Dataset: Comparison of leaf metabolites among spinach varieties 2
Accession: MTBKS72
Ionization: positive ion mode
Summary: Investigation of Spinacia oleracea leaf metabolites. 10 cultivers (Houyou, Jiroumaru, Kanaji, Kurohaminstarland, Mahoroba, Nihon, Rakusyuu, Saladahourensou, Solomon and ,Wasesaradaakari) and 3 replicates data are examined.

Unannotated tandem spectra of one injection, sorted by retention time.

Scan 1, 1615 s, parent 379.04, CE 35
Big peaks (>30%) at m/z 311.01.
Mid-size peaks (10-30%) at m/z 310.02.

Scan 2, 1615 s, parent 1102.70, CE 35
Big peaks (>30%) at m/z 648.34 / 665.36 / 666.42 / 1084.65.
Mid-size peaks (10-30%) at m/z 485.26 / 486.33 / 608.15 / 647.32 / 892.45 / 1044.51 / 1083.50.
Small peaks (<10%) at m/z 607.25 / 891.63 / 893.39.

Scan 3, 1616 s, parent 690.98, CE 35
Big peaks (>30%) at m/z 425.19 / 434.25 / 649.07 / 658.25 / 659.12 / 662.69 / 667.81 / 672.43 / 673.38 / 678.50.
Mid-size peaks (10-30%) at m/z 285.32 / 371.19 / 600.25 / 627.60.

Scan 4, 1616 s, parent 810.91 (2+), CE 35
Big peaks (>30%) at m/z 680.10 / 736.31 / 737.05 / 788.17 / 1164.56.
Mid-size peaks (10-30%) at m/z 666.10 / 680.95 / 722.65 / 793.21 / 1065.51 / 1165.57 / 1221.55.
Small peaks (<10%) at m/z 802.03 / 1222.58.

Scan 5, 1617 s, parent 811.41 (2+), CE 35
Big peaks (>30%) at m/z 680.16 / 736.31 / 737.02.
Mid-size peaks (10-30%) at m/z 666.18 / 681.04 / 723.11 / 788.50 / 1164.59 / 1165.57.
Small peaks (<10%) at m/z 793.69 / 801.79 / 1065.58 / 1166.67 / 1222.59.

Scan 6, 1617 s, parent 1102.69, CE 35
Big peaks (>30%) at m/z 647.36 / 665.32 / 666.27 / 1084.66.
Mid-size peaks (10-30%) at m/z 485.27 / 486.29 / 648.32 / 892.35 / 1043.38 / 1044.53 / 1083.57.
Small peaks (<10%) at m/z 339.21 / 607.30 / 1074.67.

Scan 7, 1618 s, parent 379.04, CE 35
Big peaks (>30%) at m/z 310.14 / 311.02.

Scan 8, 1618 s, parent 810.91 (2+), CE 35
Big peaks (>30%) at m/z 736.59.
Mid-size peaks (10-30%) at m/z 679.88 / 680.51 / 788.27 / 1164.53.
Small peaks (<10%) at m/z 665.81 / 722.60 / 737.46 / 793.57 / 994.59 / 1065.56 / 1165.56 / 1221.64 / 1222.68.

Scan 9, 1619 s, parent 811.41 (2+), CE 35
Big peaks (>30%) at m/z 680.59 / 736.79.
Mid-size peaks (10-30%) at m/z 679.96 / 722.88 / 737.51 / 788.49 / 1165.54.
Small peaks (<10%) at m/z 666.22 / 793.27 / 794.11 / 802.11 / 1066.49 / 1164.49 / 1222.57.

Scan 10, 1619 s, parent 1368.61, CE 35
Big peaks (>30%) at m/z 985.26.

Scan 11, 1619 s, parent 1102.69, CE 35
Big peaks (>30%) at m/z 648.31 / 665.29 / 666.28 / 1084.61.
Mid-size peaks (10-30%) at m/z 485.40 / 486.41 / 607.19 / 647.25 / 892.48 / 1044.52 / 1083.67.
Small peaks (<10%) at m/z 504.32 / 893.44 / 971.46.

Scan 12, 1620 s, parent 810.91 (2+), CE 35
Big peaks (>30%) at m/z 736.55.
Mid-size peaks (10-30%) at m/z 666.12 / 679.79 / 680.49 / 722.59 / 737.40 / 787.88 / 1164.55.
Small peaks (<10%) at m/z 788.59 / 793.17 / 1065.51 / 1066.59 / 1165.52 / 1221.64.
